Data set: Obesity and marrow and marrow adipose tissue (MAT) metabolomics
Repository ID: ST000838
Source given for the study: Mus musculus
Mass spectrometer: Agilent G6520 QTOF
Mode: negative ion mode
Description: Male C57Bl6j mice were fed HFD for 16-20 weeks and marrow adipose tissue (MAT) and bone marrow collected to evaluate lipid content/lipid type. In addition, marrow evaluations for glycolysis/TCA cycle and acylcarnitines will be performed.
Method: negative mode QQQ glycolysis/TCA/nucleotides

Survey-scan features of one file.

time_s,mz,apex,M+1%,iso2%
1642,334.150,7.7e2,-,-
1643,419.013,1.7e3,-,-
1643,673.353,1.5e3,41,-
1643,460.233,1.2e3,-,-
1643,309.105,1.0e3,-,-
1643,448.267,9.6e2,-,-
1643,289.103,9.0e2,-,-
1643,638.342,8.1e2,-,-
1644,543.299,9.8e2,-,-
1644,421.013,8.3e2,-,-
1645,281.252,1.7e3,-,-
1645,269.250,1.1e3,-,-
1645,321.205,9.1e2,-,-
1645,431.279,8.2e2,-,-
1645,765.358,7.9e2,-,-
1646,474.260,1.3e3,-,-
1646,665.346,8.6e2,-,-
1646,643.364,7.9e2,47,-
1647,532.321,1.3e3,-,-
1647,317.094,1.1e3,-,-
1647,404.997,9.6e2,-,-
1647,514.298,9.5e2,-,-
1648,219.846,1.5e3,-,-
1648,253.221,1.0e3,-,-
1648,397.869,8.6e2,-,-
1648,607.365,8.3e2,-,-
1649,486.258,1.7e3,-,-
1649,346.881,1.7e3,-,-
1649,446.244,1.7e3,-,-
1649,339.203,1.5e3,-,-
1649,485.269,1.1e3,-,-
1649,583.331,1.0e3,-,-
1650,389.125,1.5e3,-,-
1650,476.331,1.2e3,-,-
1650,458.231,1.0e3,-,-
1650,318.152,9.7e2,-,-
1650,195.036,9.6e2,-,-
1651,419.215,1.3e3,-,-
1651,475.289,1.1e3,-,-
1652,332.920,1.8e3,-,-
1652,431.187,9.1e2,-,-
1653,519.282,1.0e3,40,-
1653,415.181,8.8e2,-,-
1653,367.067,8.4e2,-,-
1653,765.346,7.8e2,-,-
1653,235.927,7.8e2,-,-
1654,543.292,8.8e2,-,-
1654,403.192,7.8e2,-,-
1656,532.313,1.2e3,-,-
1656,432.269,1.1e3,-,-
1656,464.272,1.1e3,-,-
1656,755.378,8.3e2,-,-
1657,517.283,1.8e3,-,-
1657,581.362,1.2e3,-,-
1657,636.358,7.8e2,-,-
1658,546.316,1.1e3,-,-
1658,423.089,8.1e2,-,-
1658,199.806,7.6e2,-,-
1659,329.096,1.6e3,-,-
1659,514.290,9.6e2,-,-
1659,419.279,8.7e2,-,-
1659,330.089,8.1e2,-,-
1660,326.025,1.6e3,-,-
1660,289.100,1.1e3,-,-
1661,253.017,1.4e3,-,-
1661,291.101,1.2e3,-,-
1661,230.917,7.9e2,-,-
1662,365.229,8.0e2,-,-
1662,375.189,7.7e2,-,-
1662,368.890,7.6e2,-,-
1663,474.259,1.3e3,-,-
1663,346.098,1.2e3,-,-
1663,471.266,1.2e3,-,-
1664,157.125,8.3e2,-,-
1665,459.310,1.1e3,-,-
1665,545.297,1.0e3,-,-
1665,318.064,8.5e2,-,-
1666,331.920,1.1e3,-,-
1666,260.921,1.1e3,-,-
1666,511.290,7.7e2,-,-
1667,477.275,1.2e3,-,-
1667,475.294,1.2e3,-,-
1667,544.295,1.1e3,-,-
1667,528.292,9.7e2,-,-
1668,331.922,1.3e3,-,-
1668,499.279,1.3e3,-,-
1668,304.066,1.2e3,-,-
1668,275.108,1.1e3,-,-
1668,475.283,1.1e3,-,-
1668,214.916,8.7e2,-,-
1668,334.145,7.6e2,-,-
1669,506.292,9.3e2,-,-
1669,263.059,9.0e2,-,-
1670,531.296,1.3e3,-,-
1670,417.184,8.8e2,-,-
1670,348.883,7.9e2,-,-
1670,765.349,7.8e2,-,-
1671,331.104,1.8e3,-,-
1671,546.314,1.0e3,-,-
1672,471.259,1.0e3,-,-
1672,401.202,7.9e2,-,-
1673,763.344,7.7e2,-,-
1674,490.284,1.7e3,-,-
1674,341.036,1.5e3,-,-
1674,471.264,1.2e3,-,-
1674,709.362,7.6e2,-,-
1675,270.938,9.5e2,-,-
1676,270.900,9.6e2,-,-
1676,476.320,9.3e2,-,-
1676,422.229,8.4e2,-,-
1676,241.221,8.1e2,-,-
1676,318.072,7.7e2,-,-
1677,329.928,1.1e3,-,-
1677,532.314,1.1e3,-,-
1677,544.302,7.8e2,-,-
1678,299.823,1.0e3,-,-
1678,291.104,8.4e2,-,-
1679,332.920,1.8e3,-,-
1679,543.287,9.5e2,-,-
1679,665.335,8.3e2,-,-
1679,318.076,8.1e2,-,-
1680,390.258,1.1e3,-,-
1680,442.871,1.0e3,-,-
1680,132.868,7.8e2,-,-
1681,445.245,1.1e3,-,-
1681,458.223,8.2e2,-,-
1682,446.244,1.4e3,-,-
1682,297.158,8.3e2,-,-
1683,530.312,1.5e3,-,-
1683,276.053,1.4e3,-,-
1683,446.240,1.2e3,-,-
1683,418.230,1.1e3,-,-
1683,477.271,1.1e3,-,-
1683,309.104,8.3e2,-,-
1683,269.251,7.7e2,-,-
1685,500.268,1.0e3,-,-
1685,471.264,9.7e2,-,-
1685,291.100,9.5e2,-,-
1686,316.066,1.7e3,-,-
1686,253.017,1.5e3,-,-
1686,177.043,1.3e3,-,-
1686,519.279,9.2e2,-,-
1687,317.096,1.4e3,-,-
1687,435.284,1.2e3,-,-
1687,543.302,9.3e2,-,-
1687,401.202,8.0e2,-,-
1687,285.099,7.9e2,-,-
1687,420.233,7.8e2,-,-
1688,394.980,1.1e3,-,-
1688,390.255,1.1e3,-,-
1688,699.356,9.8e2,-,-
1688,431.184,9.3e2,-,-
1689,276.055,1.1e3,-,-
1689,514.286,9.2e2,-,-
1689,235.927,8.3e2,-,-
1689,544.298,7.6e2,-,-
1690,502.264,1.6e3,-,-
1690,209.067,1.4e3,-,-
1690,514.293,9.8e2,-,-
1690,358.160,9.2e2,-,-
1692,418.241,9.7e2,-,-
1692,318.149,8.1e2,-,-
1693,403.000,1.5e3,-,-
1693,531.299,1.4e3,-,-
1694,233.042,1.2e3,-,-
1694,500.265,8.5e2,-,-
1695,326.025,1.4e3,-,-
1695,157.124,7.7e2,-,-
1696,275.108,1.2e3,-,-
1696,699.368,9.3e2,-,-
1697,517.289,1.6e3,-,-
1697,673.346,1.2e3,-,-
1697,637.351,1.1e3,-,-
1698,475.297,1.1e3,-,-
1699,253.020,1.5e3,-,-
1700,473.268,1.4e3,-,-
1700,250.050,9.5e2,-,-
1700,753.389,8.1e2,-,-
1701,346.095,9.1e2,-,-
1701,263.056,8.6e2,-,-
1701,464.267,8.6e2,-,-
1702,259.820,8.9e2,-,-
1702,318.069,8.8e2,-,-
1702,581.366,8.3e2,-,-
1703,288.070,1.5e3,-,-
1704,473.277,1.5e3,-,-
1704,361.195,7.9e2,-,-
1705,499.283,1.1e3,-,-
1705,275.110,1.1e3,-,-
1705,681.353,8.3e2,-,-
1705,422.231,7.7e2,-,-
1705,293.179,7.6e2,-,-
1706,434.300,1.1e3,-,-
1706,586.348,1.1e3,-,-
1706,346.884,9.8e2,-,-
1706,372.139,9.4e2,-,-
1706,221.844,9.3e2,-,-
1706,475.285,8.9e2,-,-
1706,263.061,8.8e2,-,-
1707,445.254,9.3e2,-,-
